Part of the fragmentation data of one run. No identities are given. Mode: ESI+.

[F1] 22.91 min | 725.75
(482.62, 73)
(521.29, 51)
(541.35, 60)
(554.25, 57)
(591.54, 93)
(606.53, 39)
(665.60, 45)
(666.48, 41)
(667.73, 364)
(668.78, 104)
(675.01, 102)
(681.89, 77)
(690.14, 36)
(697.35, 55)
(707.83, 105)
(711.23, 107)
(719.53, 97)
(725.64, 1000)

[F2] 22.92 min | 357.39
(175.02, 27)
(188.99, 12)
(221.22, 23)
(240.64, 30)
(245.24, 24)
(267.93, 23)
(269.08, 103)
(283.42, 15)
(296.33, 93)
(299.39, 133)
(301.35, 22)
(311.42, 47)
(313.49, 51)
(329.62, 41)
(339.32, 158)
(357.45, 1000)

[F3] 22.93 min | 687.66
(221.12, 327)
(223.11, 152)
(229.10, 272)
(265.22, 337)
(267.22, 119)
(273.09, 666)
(309.28, 476)
(353.33, 276)
(371.52, 130)
(397.34, 164)
(467.46, 136)
(529.25, 218)
(547.51, 1000)
(555.69, 131)
(599.40, 177)
(643.55, 273)
(669.41, 144)
(687.88, 108)

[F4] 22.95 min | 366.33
(128.98, 71)
(132.90, 414)
(134.24, 77)
(171.53, 125)
(177.00, 83)
(178.33, 76)
(184.96, 149)
(221.08, 152)
(239.21, 157)
(240.10, 394)
(243.17, 130)
(260.19, 101)
(295.35, 123)
(296.30, 1000)
(331.23, 83)
(347.96, 84)
(349.33, 145)
(360.44, 86)

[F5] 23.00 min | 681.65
(218.95, 59)
(306.95, 31)
(497.62, 33)
(499.55, 56)
(545.04, 31)
(569.50, 145)
(596.82, 62)
(613.85, 37)
(621.86, 177)
(623.67, 717)
(624.65, 123)
(637.44, 41)
(639.24, 86)
(658.50, 48)
(663.76, 255)
(672.95, 139)
(676.19, 402)
(681.81, 1000)

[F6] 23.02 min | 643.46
(220.97, 164)
(229.01, 409)
(265.13, 442)
(273.27, 749)
(283.30, 112)
(309.32, 206)
(353.16, 319)
(397.43, 153)
(401.43, 85)
(423.48, 266)
(433.42, 87)
(503.61, 1000)
(506.90, 273)
(555.55, 354)
(598.97, 130)
(599.65, 620)
(614.01, 148)
(635.26, 159)

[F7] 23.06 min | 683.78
(257.27, 147)
(305.54, 134)
(347.36, 70)
(443.13, 127)
(453.31, 383)
(566.01, 123)
(579.17, 106)
(593.44, 163)
(597.52, 326)
(611.75, 218)
(614.48, 209)
(623.56, 98)
(631.31, 93)
(637.63, 132)
(640.51, 113)
(666.41, 210)
(678.93, 324)
(683.80, 1000)

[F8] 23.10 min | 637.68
(385.55, 41)
(401.51, 44)
(501.63, 188)
(535.59, 79)
(577.65, 249)
(578.86, 462)
(579.64, 1000)
(593.71, 54)
(619.58, 290)
(620.49, 79)
(637.73, 966)

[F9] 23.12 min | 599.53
(176.94, 199)
(221.12, 628)
(229.26, 394)
(265.27, 421)
(273.27, 398)
(309.22, 190)
(327.27, 137)
(353.30, 350)
(371.55, 286)
(397.06, 235)
(415.28, 140)
(441.43, 119)
(459.45, 1000)
(467.46, 126)
(493.44, 230)
(511.66, 146)
(555.29, 270)
(555.95, 135)

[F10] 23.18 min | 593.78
(351.63, 74)
(428.78, 32)
(436.54, 35)
(491.46, 48)
(525.85, 110)
(533.70, 88)
(535.66, 1000)
(536.59, 193)
(548.46, 31)
(575.71, 338)
(576.76, 217)
(593.59, 930)

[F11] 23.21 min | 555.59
(177.08, 319)
(185.02, 109)
(221.04, 260)
(229.13, 260)
(239.26, 52)
(265.24, 234)
(273.09, 367)
(283.31, 47)
(309.33, 156)
(327.25, 135)
(353.38, 95)
(371.33, 130)
(379.47, 47)
(397.34, 40)
(415.36, 1000)
(423.43, 78)
(467.50, 190)
(511.47, 277)

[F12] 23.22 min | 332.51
(116.89, 34)
(118.97, 398)
(212.28, 544)
(214.20, 102)
(240.25, 1000)
(241.39, 39)

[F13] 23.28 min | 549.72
(198.99, 160)
(374.75, 81)
(391.13, 54)
(393.54, 48)
(429.50, 65)
(431.14, 62)
(461.54, 81)
(481.03, 45)
(489.53, 69)
(490.49, 116)
(491.48, 1000)
(492.30, 152)
(505.36, 104)
(520.83, 96)
(531.71, 292)
(533.65, 135)
(540.62, 216)
(549.56, 992)

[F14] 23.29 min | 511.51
(177.04, 256)
(184.90, 75)
(221.05, 219)
(229.01, 267)
(265.24, 132)
(273.20, 236)
(283.22, 66)
(309.24, 78)
(327.34, 165)
(353.35, 95)
(371.27, 1000)
(379.39, 63)
(385.32, 97)
(423.48, 155)
(443.18, 42)
(463.12, 41)
(467.52, 362)
(493.41, 67)

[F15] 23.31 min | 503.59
(445.49, 1000)
(446.49, 194)
(503.52, 225)

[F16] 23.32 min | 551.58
(221.33, 115)
(267.00, 181)
(295.89, 424)
(298.71, 190)
(352.41, 72)
(384.54, 72)
(408.73, 72)
(414.79, 243)
(425.30, 131)
(463.26, 72)
(464.52, 524)
(483.28, 1000)
(488.59, 358)
(491.35, 176)
(507.34, 187)
(508.13, 60)
(533.45, 364)
(535.64, 381)

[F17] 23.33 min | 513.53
(175.13, 118)
(221.18, 131)
(229.06, 246)
(275.32, 224)
(283.22, 160)
(307.70, 213)
(313.30, 184)
(328.16, 203)
(372.25, 523)
(373.47, 1000)
(380.59, 163)
(445.29, 117)
(456.96, 455)
(467.62, 370)
(469.44, 243)
(495.25, 406)
(495.87, 122)
(513.85, 134)

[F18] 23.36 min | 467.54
(132.99, 69)
(177.01, 131)
(184.77, 66)
(221.00, 109)
(229.01, 111)
(239.24, 81)
(265.12, 55)
(273.11, 234)
(283.22, 77)
(309.12, 54)
(327.38, 1000)
(335.40, 55)
(379.33, 110)
(423.17, 90)

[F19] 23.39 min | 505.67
(221.08, 45)
(227.14, 39)
(283.21, 57)
(311.28, 189)
(392.41, 55)
(417.07, 198)
(419.27, 136)
(434.02, 95)
(436.97, 99)
(446.47, 389)
(447.44, 1000)
(448.44, 172)
(461.91, 92)
(469.33, 49)
(477.15, 59)
(487.60, 286)
(496.34, 275)
(505.49, 768)

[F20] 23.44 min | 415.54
(357.36, 1000)
(358.40, 219)
(415.46, 104)

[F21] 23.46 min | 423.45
(132.90, 146)
(177.04, 234)
(184.89, 66)
(220.70, 56)
(229.38, 103)
(273.05, 92)
(283.13, 1000)
(321.92, 88)
(331.59, 76)
(354.69, 41)
(363.36, 101)
(379.24, 94)
(423.39, 43)

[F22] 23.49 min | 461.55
(333.52, 104)
(372.62, 96)
(374.65, 63)
(401.85, 154)
(403.44, 403)
(443.56, 1000)
(444.39, 45)
(461.54, 839)

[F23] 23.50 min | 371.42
(313.32, 1000)
(314.36, 160)
(371.33, 132)

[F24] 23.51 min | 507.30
(153.16, 132)
(173.92, 51)
(265.31, 205)
(268.09, 123)
(271.65, 85)
(324.59, 186)
(380.87, 47)
(394.88, 208)
(410.49, 101)
(419.53, 140)
(421.90, 118)
(424.69, 63)
(427.29, 63)
(438.91, 1000)
(451.66, 102)
(465.06, 197)
(471.52, 225)
(498.15, 115)

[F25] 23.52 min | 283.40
(88.79, 565)
(132.95, 1000)
(177.03, 950)
(194.99, 205)
(221.00, 73)
(239.20, 149)
(265.19, 65)

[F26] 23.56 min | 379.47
(132.96, 488)
(151.08, 81)
(177.03, 194)
(184.94, 111)
(195.03, 58)
(221.16, 61)
(229.21, 132)
(239.10, 1000)
(273.13, 130)
(335.45, 73)

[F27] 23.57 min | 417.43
(254.27, 64)
(304.25, 58)
(319.27, 159)
(345.18, 154)
(357.40, 179)
(359.45, 95)
(371.66, 78)
(381.47, 144)
(399.39, 1000)
(417.53, 204)

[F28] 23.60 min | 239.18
(88.74, 388)
(132.86, 1000)
(150.95, 86)
(177.10, 199)
(195.04, 90)
(221.08, 31)

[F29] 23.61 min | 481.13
(210.13, 32)
(232.18, 70)
(254.10, 52)
(287.32, 48)
(395.49, 258)
(472.31, 1000)
(473.10, 197)
(481.52, 73)

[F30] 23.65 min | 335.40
(133.00, 271)
(151.01, 41)
(176.89, 187)
(184.89, 51)
(195.03, 1000)
(229.13, 68)
(291.30, 41)

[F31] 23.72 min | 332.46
(117.05, 33)
(118.99, 361)
(212.23, 497)
(214.21, 106)
(240.28, 1000)

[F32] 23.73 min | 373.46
(133.03, 187)
(143.99, 124)
(165.88, 360)
(177.02, 116)
(188.00, 615)
(210.19, 961)
(230.65, 74)
(232.10, 1000)
(245.38, 100)
(254.10, 253)
(276.33, 72)
(298.27, 76)
(327.43, 120)
(328.84, 80)
(329.55, 81)
(351.32, 114)
(355.26, 135)
(357.25, 87)

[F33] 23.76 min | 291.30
(88.86, 196)
(107.00, 38)
(132.98, 298)
(151.00, 1000)
(229.20, 143)

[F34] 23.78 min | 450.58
(133.08, 36)
(166.07, 90)
(177.15, 57)
(188.09, 217)
(210.14, 243)
(232.19, 270)
(243.27, 49)
(254.18, 96)
(265.22, 94)
(276.29, 61)
(287.25, 120)
(309.22, 169)
(331.23, 67)
(333.34, 60)
(373.45, 1000)
(377.42, 57)
(428.53, 52)
(437.51, 36)

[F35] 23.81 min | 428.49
(133.12, 71)
(143.93, 42)
(165.86, 106)
(176.97, 61)
(187.93, 200)
(210.05, 362)
(232.03, 229)
(243.20, 78)
(254.04, 176)
(265.15, 161)
(276.11, 68)
(287.22, 203)
(309.21, 106)
(331.14, 114)
(333.39, 54)
(351.18, 1000)
(351.92, 86)
(410.58, 44)

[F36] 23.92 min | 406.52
(132.95, 43)
(143.95, 32)
(165.96, 71)
(188.02, 165)
(209.99, 211)
(232.03, 272)
(254.21, 71)
(265.13, 69)
(276.18, 73)
(287.28, 77)
(307.14, 41)
(309.24, 100)
(329.17, 1000)
(329.89, 166)
(331.26, 31)
(377.31, 32)
(393.50, 31)

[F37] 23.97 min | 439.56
(169.12, 72)
(229.59, 130)
(285.62, 157)
(303.28, 119)
(309.05, 137)
(343.25, 61)
(353.28, 212)
(367.56, 215)
(371.18, 1000)
(372.13, 66)
(381.22, 323)
(403.62, 113)
(408.63, 88)
(416.28, 752)
(417.67, 85)
(421.42, 76)
(430.15, 336)
(439.45, 322)

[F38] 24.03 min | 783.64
(417.59, 18)
(496.40, 26)
(502.65, 39)
(531.98, 9)
(725.65, 96)
(737.70, 22)
(739.83, 63)
(768.60, 171)
(783.86, 1000)

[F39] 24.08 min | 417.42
(164.13, 66)
(188.12, 62)
(197.15, 37)
(210.30, 225)
(222.07, 35)
(222.97, 93)
(233.25, 46)
(266.14, 98)
(313.39, 48)
(329.18, 53)
(340.21, 57)
(349.30, 62)
(357.21, 130)
(359.65, 33)
(381.28, 98)
(389.41, 34)
(399.55, 1000)
(417.41, 325)

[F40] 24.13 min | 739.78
(442.62, 38)
(525.65, 6)
(557.27, 20)
(634.78, 26)
(679.90, 13)
(681.43, 119)
(739.68, 1000)

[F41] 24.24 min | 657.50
(198.83, 181)
(221.31, 143)
(243.26, 237)
(265.14, 265)
(287.32, 522)
(309.22, 148)
(327.46, 73)
(353.28, 170)
(415.43, 80)
(437.43, 120)
(476.62, 143)
(481.27, 84)
(503.54, 564)
(525.58, 265)
(569.66, 194)
(599.44, 64)
(613.59, 244)
(657.66, 1000)

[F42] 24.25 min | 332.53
(116.92, 38)
(118.94, 358)
(212.11, 627)
(214.25, 141)
(240.23, 1000)
(241.36, 97)

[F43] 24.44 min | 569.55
(177.05, 295)
(195.05, 53)
(199.07, 228)
(221.17, 335)
(243.20, 290)
(265.25, 199)
(283.20, 86)
(287.27, 480)
(309.21, 159)
(327.10, 92)
(353.21, 99)
(371.34, 145)
(393.41, 74)
(397.27, 214)
(415.35, 1000)
(437.65, 66)
(481.60, 417)
(525.54, 574)

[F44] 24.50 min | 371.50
(128.67, 19)
(132.86, 316)
(137.24, 28)
(146.93, 15)
(177.12, 165)
(217.23, 17)
(220.98, 52)
(254.95, 31)
(259.24, 136)
(265.40, 33)
(268.26, 59)
(283.29, 113)
(303.29, 23)
(315.27, 170)
(327.10, 92)
(355.24, 370)
(357.28, 31)
(371.48, 1000)

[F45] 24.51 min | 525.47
(154.88, 32)
(176.99, 375)
(198.94, 156)
(221.09, 245)
(239.23, 48)
(243.20, 374)
(265.20, 137)
(283.25, 196)
(287.18, 377)
(309.17, 64)
(327.27, 218)
(353.38, 64)
(371.31, 1000)
(393.37, 53)
(437.57, 243)
(481.43, 375)
(507.13, 71)
(525.38, 32)

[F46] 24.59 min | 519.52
(265.30, 11)
(281.19, 195)
(349.43, 43)
(371.21, 8)
(387.27, 11)
(391.43, 23)
(393.20, 8)
(413.48, 6)
(415.21, 36)
(445.93, 20)
(451.24, 11)
(457.48, 31)
(461.68, 13)
(475.34, 7)
(496.72, 12)
(501.61, 91)
(503.11, 118)
(519.56, 1000)

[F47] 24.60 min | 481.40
(177.08, 318)
(198.97, 149)
(221.05, 156)
(239.18, 90)
(243.18, 212)
(265.13, 69)
(283.33, 76)
(287.07, 423)
(309.24, 103)
(327.28, 1000)
(393.41, 165)
(437.37, 163)
(481.59, 37)

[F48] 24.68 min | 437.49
(132.86, 228)
(176.92, 304)
(195.12, 83)
(198.96, 123)
(221.08, 51)
(239.13, 76)
(243.18, 279)
(265.23, 36)
(283.12, 1000)
(287.20, 140)
(349.26, 66)
(393.32, 95)

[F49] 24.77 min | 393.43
(133.04, 515)
(151.00, 43)
(155.06, 42)
(177.04, 163)
(198.95, 118)
(221.08, 46)
(239.15, 1000)
(243.15, 158)
(287.22, 140)
(305.29, 37)
(349.34, 117)

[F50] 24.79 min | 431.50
(158.75, 11)
(221.25, 12)
(245.10, 44)
(261.07, 94)
(298.99, 46)
(312.47, 19)
(342.06, 41)
(343.19, 218)
(359.36, 29)
(368.37, 11)
(372.31, 56)
(385.58, 34)
(413.61, 125)
(414.72, 64)
(431.52, 1000)

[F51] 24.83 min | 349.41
(132.99, 238)
(150.95, 53)
(177.11, 188)
(195.05, 1000)
(198.90, 34)
(243.15, 103)
(305.31, 34)

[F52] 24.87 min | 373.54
(167.07, 23)
(176.82, 25)
(183.11, 10)
(188.38, 18)
(219.29, 23)
(247.13, 11)
(257.36, 83)
(309.61, 18)
(317.14, 35)
(328.37, 16)
(331.08, 119)
(337.34, 47)
(355.32, 111)
(357.29, 237)
(373.53, 1000)

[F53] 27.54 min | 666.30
(345.48, 166)
(372.36, 248)
(469.37, 207)
(482.64, 256)
(553.51, 361)
(554.71, 182)
(561.40, 207)
(609.59, 377)
(621.65, 49)
(647.51, 1000)
(666.68, 947)

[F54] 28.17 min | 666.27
(213.02, 187)
(272.65, 209)
(282.39, 362)
(372.20, 163)
(459.59, 128)
(497.81, 221)
(531.80, 127)
(545.77, 1000)
(546.65, 92)

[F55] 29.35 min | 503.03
(221.12, 64)
(265.16, 40)
(281.11, 1000)
(298.84, 52)
(341.16, 116)
(415.21, 254)

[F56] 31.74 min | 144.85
(103.78, 1000)
(127.03, 54)
(144.86, 444)

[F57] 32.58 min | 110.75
(89.37, 831)
(90.36, 1000)
(98.18, 55)
(99.26, 196)
(110.99, 416)

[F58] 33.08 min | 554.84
(215.22, 85)
(231.15, 56)
(306.33, 61)
(314.29, 1000)
(315.22, 66)
(318.17, 52)
(357.04, 46)
(428.31, 124)
(429.16, 185)
(464.29, 61)
(472.90, 122)
(486.47, 372)
(487.11, 252)
(494.37, 175)
(507.82, 71)
(509.80, 51)
(513.29, 146)
(513.91, 85)

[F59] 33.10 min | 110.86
(90.23, 1000)
(99.27, 178)
(110.87, 168)

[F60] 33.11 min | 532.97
(195.21, 273)
(219.78, 156)
(308.25, 343)
(331.25, 200)
(352.91, 192)
(375.09, 168)
(376.01, 268)
(392.24, 1000)
(446.46, 264)
(451.47, 349)
(469.22, 959)
(487.55, 281)
(491.49, 886)
(503.67, 349)
(515.49, 292)
(516.36, 982)
(523.39, 437)
(532.68, 820)

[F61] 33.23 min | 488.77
(217.06, 246)
(328.80, 50)
(331.15, 164)
(334.94, 62)
(343.13, 45)
(349.45, 47)
(352.99, 383)
(389.28, 75)
(401.30, 710)
(421.14, 809)
(429.55, 50)
(448.02, 1000)
(451.49, 62)
(465.79, 58)
(470.36, 94)
(471.35, 504)
(472.84, 43)
(488.64, 71)

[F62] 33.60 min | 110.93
(90.17, 1000)
(99.24, 137)
(110.93, 111)

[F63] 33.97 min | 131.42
(74.85, 64)
(104.72, 25)
(110.97, 750)
(112.97, 45)
(131.07, 1000)

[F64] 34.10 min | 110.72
(89.31, 1000)
(90.40, 546)
(98.19, 108)
(99.15, 117)
(110.86, 80)

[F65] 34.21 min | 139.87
(97.88, 208)
(98.82, 1000)
(122.02, 110)
(139.99, 559)

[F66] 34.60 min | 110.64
(89.39, 1000)
(90.32, 295)
(98.24, 115)
(99.35, 52)
(110.94, 55)

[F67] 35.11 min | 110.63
(89.29, 1000)
(90.25, 106)
(98.27, 125)

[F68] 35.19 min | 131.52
(75.09, 15)
(90.75, 12)
(103.74, 27)
(110.79, 373)
(112.61, 15)
(131.87, 1000)

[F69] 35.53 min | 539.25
(217.13, 127)
(305.45, 192)
(335.12, 133)
(363.35, 360)
(393.46, 154)
(395.08, 127)
(403.03, 574)
(411.08, 305)
(412.91, 234)
(426.80, 145)
(471.17, 1000)
(481.48, 143)
(483.12, 248)
(493.56, 214)
(498.38, 98)
(503.45, 154)
(520.92, 542)
(521.64, 98)

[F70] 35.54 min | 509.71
(282.09, 31)
(381.33, 46)
(421.51, 66)
(422.32, 46)
(425.40, 30)
(440.35, 37)
(441.22, 133)
(442.08, 53)
(450.50, 59)
(451.49, 56)
(463.55, 571)
(464.49, 116)
(465.43, 84)
(468.82, 117)
(481.04, 50)
(484.59, 44)
(491.33, 48)
(509.55, 1000)

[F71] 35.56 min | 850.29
(655.58, 391)
(656.29, 705)
(749.59, 104)
(750.22, 1000)
(835.52, 97)

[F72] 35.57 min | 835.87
(641.13, 676)
(641.85, 229)
(735.54, 1000)

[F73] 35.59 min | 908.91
(685.38, 116)
(700.05, 496)
(807.54, 125)
(808.55, 577)
(809.26, 1000)
(823.97, 74)
(840.56, 84)
(850.23, 208)
(865.54, 95)
(869.50, 314)
(870.23, 157)
(879.54, 217)
(884.04, 93)
(885.84, 104)
(888.79, 170)
(889.48, 157)
(891.77, 232)
(894.02, 479)

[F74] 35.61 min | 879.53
(543.48, 41)
(656.13, 57)
(670.36, 226)
(671.03, 195)
(685.33, 705)
(764.82, 61)
(779.29, 1000)
(779.98, 539)
(803.95, 89)
(839.39, 31)
(840.73, 90)
(849.85, 193)
(859.37, 103)
(860.00, 99)
(865.03, 126)
(868.65, 36)
(879.14, 30)

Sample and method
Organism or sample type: Actaea racemosa
Instrument: LTQ XL
Material: seed extract
Data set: Analysis of botanicals and botanical supplements by LC-MS/MS-based molecular networking: approaches for annotating plant metabolites and authentication
